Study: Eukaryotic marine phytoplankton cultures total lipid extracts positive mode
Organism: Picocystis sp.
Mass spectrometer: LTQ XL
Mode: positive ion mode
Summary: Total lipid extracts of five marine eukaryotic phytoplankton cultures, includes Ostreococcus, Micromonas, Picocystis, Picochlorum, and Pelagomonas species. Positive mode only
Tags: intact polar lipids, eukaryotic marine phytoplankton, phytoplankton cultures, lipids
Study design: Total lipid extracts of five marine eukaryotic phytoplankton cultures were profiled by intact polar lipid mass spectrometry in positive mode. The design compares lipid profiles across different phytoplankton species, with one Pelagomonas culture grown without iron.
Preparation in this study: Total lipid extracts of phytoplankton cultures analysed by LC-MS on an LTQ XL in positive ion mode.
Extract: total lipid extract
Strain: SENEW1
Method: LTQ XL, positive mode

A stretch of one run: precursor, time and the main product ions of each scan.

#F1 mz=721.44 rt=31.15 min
575.434 = 5 / 595.613 = 8 / 596.439 = 41 / 597.417 = 100 / 598.439 = 12

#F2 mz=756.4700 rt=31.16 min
478.386 = 58 / 479.528 = 11 / 496.270 = 100 / 497.345 = 25 / 500.348 = 84 / 501.355 = 13 / 518.210 = 13 / 615.636 = 15 / 695.734 = 46 / 696.677 = 16

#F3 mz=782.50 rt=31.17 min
598.387 = 26 / 599.451 = 11 / 721.297 = 7 / 722.390 = 100 / 723.481 = 39 / 724.517 = 13

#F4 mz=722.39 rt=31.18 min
576.460 = 5 / 597.374 = 22 / 598.417 = 100 / 599.493 = 39

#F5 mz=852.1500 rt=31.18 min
573.429 = 64 / 574.504 = 37 / 667.459 = 27 / 668.435 = 15 / 669.428 = 16 / 791.367 = 87 / 792.387 = 31 / 793.460 = 40 / 833.117 = 100 / 834.153 = 22

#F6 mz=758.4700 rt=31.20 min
478.385 = 49 / 479.157 = 19 / 496.341 = 100 / 497.436 = 15 / 500.255 = 70 / 501.364 = 21 / 502.398 = 39 / 518.430 = 25 / 519.856 = 9 / 637.067 = 11

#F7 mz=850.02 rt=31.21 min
572.556 = 8 / 635.305 = 9 / 667.503 = 18 / 780.420 = 20 / 789.240 = 17 / 790.509 = 12 / 791.465 = 38 / 831.312 = 100 / 832.290 = 42 / 833.429 = 9

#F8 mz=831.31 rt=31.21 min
285.146 = 56 / 309.113 = 47 / 329.093 = 59 / 441.186 = 45 / 485.072 = 35 / 567.431 = 39 / 571.403 = 56 / 635.216 = 66 / 743.257 = 48 / 787.315 = 100

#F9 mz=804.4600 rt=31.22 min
500.405 = 22 / 518.463 = 10 / 544.283 = 27 / 620.473 = 16 / 621.425 = 30 / 622.459 = 11 / 743.535 = 18 / 744.418 = 45 / 745.367 = 100 / 746.432 = 20

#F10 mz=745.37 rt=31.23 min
437.089 = 6 / 599.570 = 6 / 600.725 = 5 / 619.610 = 13 / 620.446 = 75 / 621.491 = 100

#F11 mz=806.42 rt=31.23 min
500.373 = 35 / 501.216 = 25 / 526.211 = 19 / 544.272 = 36 / 621.524 = 51 / 622.471 = 25 / 623.548 = 25 / 745.335 = 100 / 746.387 = 92 / 747.451 = 48

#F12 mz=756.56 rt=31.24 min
228.943 = 15 / 478.211 = 52 / 479.507 = 13 / 496.432 = 100 / 500.321 = 83 / 501.465 = 10 / 616.484 = 13 / 696.459 = 16 / 697.749 = 20 / 701.129 = 9

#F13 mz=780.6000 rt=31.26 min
524.313 = 4 / 596.443 = 16 / 597.454 = 33 / 598.460 = 8 / 719.747 = 14 / 720.431 = 58 / 721.374 = 100 / 722.375 = 24

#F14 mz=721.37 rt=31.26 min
595.367 = 5 / 596.447 = 71 / 597.444 = 100 / 598.483 = 22

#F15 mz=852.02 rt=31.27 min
573.418 = 80 / 574.516 = 6 / 667.355 = 8 / 791.305 = 23 / 792.367 = 13 / 793.380 = 10 / 832.413 = 30 / 833.111 = 100 / 834.318 = 5

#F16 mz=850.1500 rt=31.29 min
329.038 = 7 / 572.484 = 9 / 667.456 = 9 / 780.409 = 9 / 789.388 = 14 / 790.453 = 6 / 791.389 = 19 / 831.326 = 100 / 832.308 = 39 / 833.305 = 11

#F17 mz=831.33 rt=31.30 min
285.169 = 35 / 329.131 = 100 / 353.162 = 60 / 397.067 = 35 / 571.378 = 83 / 635.311 = 47 / 699.408 = 45 / 724.966 = 33 / 743.175 = 39 / 787.548 = 52

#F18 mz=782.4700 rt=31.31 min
502.276 = 4 / 597.512 = 11 / 598.405 = 27 / 599.494 = 12 / 721.356 = 51 / 722.376 = 100 / 723.405 = 32

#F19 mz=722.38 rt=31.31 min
576.662 = 4 / 597.445 = 48 / 598.444 = 100 / 599.494 = 25

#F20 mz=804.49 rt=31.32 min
500.250 = 17 / 502.324 = 12 / 544.250 = 27 / 620.514 = 17 / 621.436 = 44 / 743.538 = 15 / 744.394 = 66 / 745.420 = 100 / 746.523 = 22 / 787.130 = 10

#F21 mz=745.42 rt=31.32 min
619.282 = 13 / 620.376 = 90 / 621.503 = 100

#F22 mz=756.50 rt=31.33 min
496.233 = 43 / 497.286 = 18 / 500.229 = 100 / 501.607 = 8 / 518.322 = 5 / 573.588 = 4 / 695.191 = 5 / 698.579 = 8

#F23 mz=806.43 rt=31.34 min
500.369 = 36 / 502.308 = 14 / 526.453 = 17 / 544.400 = 12 / 621.473 = 22 / 622.576 = 16 / 623.369 = 15 / 745.299 = 100 / 746.348 = 44 / 747.458 = 44

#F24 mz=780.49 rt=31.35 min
595.424 = 6 / 596.471 = 29 / 597.528 = 28 / 598.529 = 10 / 719.695 = 18 / 720.432 = 100 / 721.383 = 100 / 722.459 = 19

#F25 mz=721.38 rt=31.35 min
575.534 = 4 / 595.553 = 10 / 596.474 = 96 / 597.529 = 100 / 598.596 = 12

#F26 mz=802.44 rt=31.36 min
500.366 = 7 / 619.383 = 35 / 741.466 = 5 / 743.307 = 100 / 744.334 = 11 / 778.353 = 5

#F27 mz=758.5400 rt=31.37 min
281.205 = 10 / 478.294 = 35 / 479.264 = 16 / 496.286 = 100 / 497.463 = 16 / 500.330 = 82 / 501.587 = 8 / 502.440 = 42 / 574.598 = 8 / 634.505 = 14

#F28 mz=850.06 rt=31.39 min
329.031 = 7 / 571.493 = 9 / 572.465 = 8 / 789.308 = 12 / 790.360 = 6 / 791.384 = 14 / 830.747 = 16 / 831.405 = 100 / 832.353 = 35 / 833.380 = 7

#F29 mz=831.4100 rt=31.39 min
265.088 = 36 / 285.163 = 42 / 309.027 = 32 / 329.056 = 76 / 353.224 = 59 / 397.039 = 40 / 485.216 = 33 / 571.302 = 100 / 635.274 = 47 / 787.371 = 24

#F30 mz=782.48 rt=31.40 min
496.341 = 5 / 519.317 = 4 / 597.334 = 6 / 598.484 = 18 / 599.489 = 13 / 721.568 = 23 / 722.391 = 100 / 723.437 = 39 / 724.629 = 6

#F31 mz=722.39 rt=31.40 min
596.782 = 11 / 597.534 = 76 / 598.483 = 100 / 599.458 = 35

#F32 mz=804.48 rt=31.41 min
500.315 = 25 / 524.299 = 12 / 544.307 = 19 / 619.446 = 9 / 620.312 = 12 / 621.455 = 38 / 743.624 = 17 / 744.433 = 100 / 745.465 = 83 / 746.295 = 8

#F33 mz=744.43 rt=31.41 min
619.451 = 100 / 620.400 = 50 / 621.393 = 73

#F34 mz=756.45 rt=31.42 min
450.216 = 14 / 478.365 = 56 / 495.659 = 16 / 496.382 = 58 / 498.367 = 7 / 500.445 = 100 / 501.257 = 8 / 518.378 = 23 / 519.264 = 6 / 631.522 = 7

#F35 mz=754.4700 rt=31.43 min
478.175 = 10 / 498.194 = 17 / 570.397 = 18 / 571.492 = 48 / 572.537 = 15 / 613.932 = 7 / 694.812 = 67 / 695.437 = 100 / 696.537 = 31 / 736.932 = 12

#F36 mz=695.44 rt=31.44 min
549.667 = 5 / 570.179 = 13 / 571.518 = 100 / 572.417 = 14

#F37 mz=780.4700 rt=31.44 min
595.331 = 11 / 596.475 = 30 / 597.571 = 26 / 719.524 = 43 / 720.417 = 100 / 721.391 = 87

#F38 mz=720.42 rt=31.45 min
574.445 = 4 / 575.536 = 5 / 595.496 = 21 / 596.464 = 100 / 597.540 = 74

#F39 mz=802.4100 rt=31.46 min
500.305 = 14 / 524.382 = 6 / 542.391 = 4 / 618.242 = 7 / 619.406 = 42 / 620.416 = 5 / 741.343 = 18 / 742.556 = 25 / 743.388 = 100 / 744.386 = 11

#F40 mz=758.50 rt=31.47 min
478.206 = 46 / 479.208 = 18 / 480.216 = 11 / 496.300 = 100 / 497.388 = 17 / 500.256 = 84 / 501.330 = 24 / 502.323 = 67 / 574.513 = 33 / 741.432 = 14

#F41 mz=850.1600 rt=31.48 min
329.134 = 6 / 572.501 = 7 / 665.452 = 5 / 667.487 = 7 / 789.392 = 13 / 790.399 = 5 / 791.454 = 12 / 831.319 = 100 / 832.337 = 34 / 833.299 = 6

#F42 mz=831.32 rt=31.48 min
285.096 = 51 / 308.961 = 57 / 329.093 = 100 / 353.042 = 51 / 505.220 = 35 / 571.405 = 49 / 635.350 = 100 / 699.370 = 34 / 743.433 = 51 / 787.239 = 71

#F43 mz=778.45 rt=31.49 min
595.460 = 33 / 596.478 = 5 / 718.401 = 9 / 719.319 = 100 / 720.405 = 12

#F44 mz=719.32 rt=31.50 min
594.543 = 12 / 595.432 = 100 / 596.450 = 12

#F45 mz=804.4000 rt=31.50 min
500.237 = 20 / 502.475 = 9 / 542.325 = 11 / 544.416 = 17 / 619.511 = 25 / 620.439 = 26 / 621.297 = 22 / 743.334 = 75 / 744.392 = 89 / 745.491 = 100

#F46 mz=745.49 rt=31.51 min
619.443 = 14 / 620.499 = 100 / 621.408 = 57

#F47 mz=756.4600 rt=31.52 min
317.371 = 16 / 478.213 = 69 / 496.294 = 100 / 500.361 = 87 / 518.394 = 29 / 571.428 = 38 / 574.437 = 24 / 695.312 = 86 / 696.444 = 41 / 739.546 = 23

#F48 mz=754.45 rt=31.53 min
478.511 = 8 / 494.290 = 8 / 498.371 = 28 / 500.341 = 12 / 570.539 = 12 / 571.525 = 46 / 572.586 = 13 / 694.330 = 34 / 695.316 = 100 / 696.358 = 37

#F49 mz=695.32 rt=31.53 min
548.647 = 5 / 570.453 = 32 / 571.589 = 100 / 572.560 = 16

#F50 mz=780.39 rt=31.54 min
595.421 = 29 / 596.385 = 18 / 597.423 = 18 / 719.378 = 100 / 720.409 = 68 / 721.378 = 47

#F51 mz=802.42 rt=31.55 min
500.180 = 9 / 524.484 = 7 / 542.333 = 10 / 618.323 = 5 / 619.543 = 55 / 620.478 = 10 / 742.434 = 16 / 743.386 = 100 / 744.466 = 21 / 778.774 = 5

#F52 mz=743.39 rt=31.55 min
618.689 = 26 / 619.411 = 100 / 620.568 = 15

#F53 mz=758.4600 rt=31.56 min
419.332 = 12 / 478.344 = 89 / 479.279 = 12 / 496.353 = 79 / 500.327 = 100 / 501.216 = 21 / 502.197 = 20 / 518.359 = 13 / 574.653 = 12 / 738.987 = 12

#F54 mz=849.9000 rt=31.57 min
329.049 = 8 / 571.402 = 12 / 572.448 = 6 / 789.259 = 21 / 790.385 = 8 / 791.435 = 13 / 830.676 = 14 / 831.351 = 100 / 832.333 = 32 / 833.422 = 7

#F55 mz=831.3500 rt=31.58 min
265.040 = 14 / 285.284 = 15 / 328.732 = 10 / 329.333 = 23 / 353.226 = 10 / 571.411 = 100 / 610.998 = 11 / 635.227 = 14 / 743.338 = 22 / 787.291 = 17

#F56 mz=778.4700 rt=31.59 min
594.722 = 5 / 595.452 = 32 / 596.440 = 5 / 718.550 = 15 / 719.407 = 100 / 720.358 = 12

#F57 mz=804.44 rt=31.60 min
500.302 = 30 / 502.530 = 14 / 544.287 = 23 / 619.503 = 16 / 620.416 = 35 / 621.471 = 29 / 743.329 = 49 / 744.354 = 100 / 745.364 = 92 / 746.462 = 13

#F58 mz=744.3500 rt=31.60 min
619.581 = 35 / 620.488 = 100 / 621.513 = 73

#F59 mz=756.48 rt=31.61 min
478.277 = 68 / 479.551 = 24 / 496.328 = 100 / 497.490 = 35 / 498.600 = 23 / 499.573 = 24 / 500.491 = 38 / 502.328 = 20 / 616.326 = 17 / 696.288 = 27

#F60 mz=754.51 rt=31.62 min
478.387 = 12 / 494.327 = 12 / 496.145 = 23 / 569.412 = 16 / 570.642 = 13 / 571.477 = 14 / 572.457 = 13 / 693.348 = 12 / 694.331 = 56 / 695.421 = 100

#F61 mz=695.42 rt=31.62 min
549.590 = 13 / 569.289 = 17 / 570.412 = 55 / 571.393 = 100 / 572.493 = 24

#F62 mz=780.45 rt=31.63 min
596.499 = 26 / 597.486 = 23 / 598.556 = 5 / 719.519 = 12 / 720.388 = 100 / 721.363 = 83 / 722.424 = 6

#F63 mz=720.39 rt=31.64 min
575.590 = 5 / 595.416 = 40 / 596.368 = 100 / 597.518 = 69

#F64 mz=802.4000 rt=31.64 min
500.305 = 13 / 542.305 = 17 / 617.371 = 17 / 618.563 = 16 / 619.430 = 40 / 741.416 = 41 / 742.486 = 40 / 743.394 = 100 / 744.470 = 7 / 778.420 = 11

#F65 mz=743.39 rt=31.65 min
618.314 = 38 / 619.498 = 100 / 620.472 = 11

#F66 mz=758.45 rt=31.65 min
280.877 = 10 / 304.168 = 11 / 478.438 = 82 / 496.386 = 82 / 498.515 = 27 / 500.320 = 100 / 501.259 = 46 / 502.296 = 66 / 573.210 = 15 / 616.488 = 10

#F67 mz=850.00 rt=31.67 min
571.395 = 9 / 572.485 = 9 / 665.406 = 8 / 667.503 = 8 / 789.279 = 21 / 790.310 = 12 / 791.333 = 12 / 831.264 = 100 / 832.321 = 32 / 833.281 = 8

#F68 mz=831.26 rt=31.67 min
264.988 = 25 / 285.043 = 19 / 309.087 = 26 / 329.341 = 16 / 353.255 = 17 / 485.102 = 17 / 571.395 = 100 / 635.356 = 46 / 699.382 = 22 / 743.533 = 19

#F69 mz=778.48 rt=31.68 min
594.519 = 4 / 595.436 = 35 / 596.409 = 5 / 718.530 = 20 / 719.401 = 100 / 720.445 = 14

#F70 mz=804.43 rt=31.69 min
500.250 = 20 / 524.340 = 9 / 542.324 = 9 / 619.475 = 23 / 620.618 = 27 / 621.585 = 24 / 742.795 = 13 / 743.456 = 100 / 744.394 = 55 / 745.383 = 86

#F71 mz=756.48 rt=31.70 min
478.373 = 64 / 496.375 = 67 / 500.431 = 100 / 518.379 = 11 / 561.670 = 9 / 572.515 = 19 / 583.674 = 10 / 695.251 = 24 / 696.445 = 14 / 730.986 = 13

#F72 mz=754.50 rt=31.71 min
478.435 = 34 / 494.436 = 27 / 496.530 = 66 / 498.261 = 36 / 570.413 = 26 / 571.460 = 40 / 693.446 = 18 / 694.501 = 73 / 695.543 = 100 / 696.418 = 51

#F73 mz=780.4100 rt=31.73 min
595.413 = 8 / 596.372 = 30 / 597.506 = 22 / 719.450 = 29 / 720.418 = 100 / 721.388 = 82

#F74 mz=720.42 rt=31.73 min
595.390 = 17 / 596.427 = 100 / 597.488 = 49

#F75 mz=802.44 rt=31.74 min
500.270 = 10 / 542.322 = 9 / 618.613 = 12 / 619.498 = 38 / 741.393 = 11 / 742.431 = 49 / 743.396 = 100 / 744.467 = 19 / 778.560 = 7 / 779.457 = 8

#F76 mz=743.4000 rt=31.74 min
618.398 = 44 / 619.443 = 100 / 620.454 = 19

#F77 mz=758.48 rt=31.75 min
478.307 = 45 / 479.330 = 13 / 496.313 = 74 / 497.437 = 14 / 498.305 = 20 / 500.349 = 100 / 501.312 = 25 / 502.247 = 23 / 518.290 = 19 / 741.292 = 21

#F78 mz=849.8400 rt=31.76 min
329.070 = 7 / 571.422 = 14 / 665.441 = 13 / 780.500 = 10 / 789.335 = 35 / 790.340 = 16 / 791.456 = 17 / 830.666 = 15 / 831.363 = 100 / 832.332 = 30

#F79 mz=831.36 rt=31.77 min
285.054 = 7 / 308.957 = 7 / 329.115 = 27 / 353.118 = 9 / 396.949 = 9 / 547.179 = 8 / 571.377 = 100 / 635.279 = 17 / 743.330 = 15 / 787.367 = 8

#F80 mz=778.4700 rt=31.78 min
594.517 = 5 / 595.436 = 35 / 596.489 = 5 / 718.479 = 18 / 719.342 = 100 / 720.344 = 15

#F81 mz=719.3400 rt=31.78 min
573.536 = 6 / 594.599 = 24 / 595.484 = 100 / 596.499 = 12

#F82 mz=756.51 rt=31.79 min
478.403 = 45 / 496.317 = 100 / 498.388 = 26 / 500.299 = 40 / 501.295 = 32 / 509.559 = 17 / 572.621 = 16 / 594.990 = 18 / 696.497 = 48 / 697.720 = 16

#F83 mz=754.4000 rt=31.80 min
496.427 = 20 / 498.224 = 31 / 569.424 = 29 / 570.475 = 17 / 571.523 = 36 / 693.358 = 100 / 694.352 = 56 / 695.379 = 74 / 696.420 = 8 / 736.492 = 7

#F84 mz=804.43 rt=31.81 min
500.415 = 22 / 501.393 = 7 / 542.319 = 14 / 544.382 = 10 / 619.533 = 29 / 620.450 = 23 / 621.533 = 16 / 743.341 = 100 / 744.422 = 70 / 745.505 = 55

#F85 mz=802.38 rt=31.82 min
500.360 = 19 / 524.326 = 8 / 542.368 = 9 / 617.436 = 21 / 618.456 = 22 / 619.521 = 24 / 741.365 = 100 / 742.373 = 77 / 743.454 = 80

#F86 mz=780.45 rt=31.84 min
595.386 = 12 / 596.423 = 27 / 597.534 = 23 / 719.517 = 32 / 720.415 = 100 / 721.367 = 63

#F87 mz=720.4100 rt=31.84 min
574.590 = 5 / 575.525 = 6 / 595.393 = 60 / 596.471 = 100 / 597.525 = 64

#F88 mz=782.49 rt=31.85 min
597.541 = 6 / 598.422 = 23 / 599.582 = 8 / 721.558 = 31 / 722.378 = 100 / 723.393 = 43

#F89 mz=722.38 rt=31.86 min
575.445 = 4 / 596.704 = 10 / 597.442 = 52 / 598.429 = 100 / 599.490 = 44

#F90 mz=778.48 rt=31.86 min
594.412 = 5 / 595.471 = 35 / 596.545 = 8 / 717.483 = 7 / 718.542 = 30 / 719.383 = 100 / 720.386 = 23

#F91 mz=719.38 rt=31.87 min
573.617 = 4 / 594.366 = 19 / 595.502 = 100 / 596.510 = 11

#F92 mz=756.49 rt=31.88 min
478.331 = 18 / 495.771 = 25 / 496.932 = 33 / 500.319 = 100 / 573.626 = 25 / 574.604 = 21 / 583.204 = 36 / 615.292 = 20 / 696.552 = 15 / 721.629 = 25

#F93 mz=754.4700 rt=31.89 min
496.192 = 23 / 498.374 = 27 / 569.527 = 16 / 570.516 = 16 / 571.561 = 24 / 583.266 = 8 / 693.323 = 42 / 694.381 = 59 / 695.354 = 100 / 696.452 = 15

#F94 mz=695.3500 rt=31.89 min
548.337 = 7 / 569.517 = 14 / 570.492 = 72 / 571.537 = 100 / 572.562 = 34

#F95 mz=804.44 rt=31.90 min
500.192 = 26 / 501.484 = 15 / 502.436 = 16 / 542.422 = 19 / 620.446 = 27 / 621.547 = 36 / 743.446 = 55 / 744.378 = 99 / 745.426 = 100 / 786.828 = 14

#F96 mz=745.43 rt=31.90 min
488.279 = 4 / 619.671 = 19 / 620.458 = 100 / 621.376 = 85

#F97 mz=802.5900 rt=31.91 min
500.353 = 14 / 524.186 = 6 / 542.354 = 13 / 618.428 = 27 / 619.522 = 45 / 620.473 = 8 / 741.608 = 8 / 742.336 = 72 / 743.366 = 100 / 744.444 = 29

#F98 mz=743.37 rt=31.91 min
617.700 = 14 / 618.538 = 58 / 619.542 = 100 / 620.418 = 19

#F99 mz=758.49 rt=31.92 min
478.450 = 82 / 479.445 = 53 / 496.369 = 100 / 497.469 = 31 / 500.306 = 85 / 501.309 = 23 / 502.532 = 65 / 519.474 = 25 / 574.538 = 21 / 697.424 = 33

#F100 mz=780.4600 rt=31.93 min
500.308 = 5 / 501.390 = 5 / 596.437 = 29 / 597.526 = 26 / 719.553 = 15 / 720.432 = 100 / 721.388 = 77
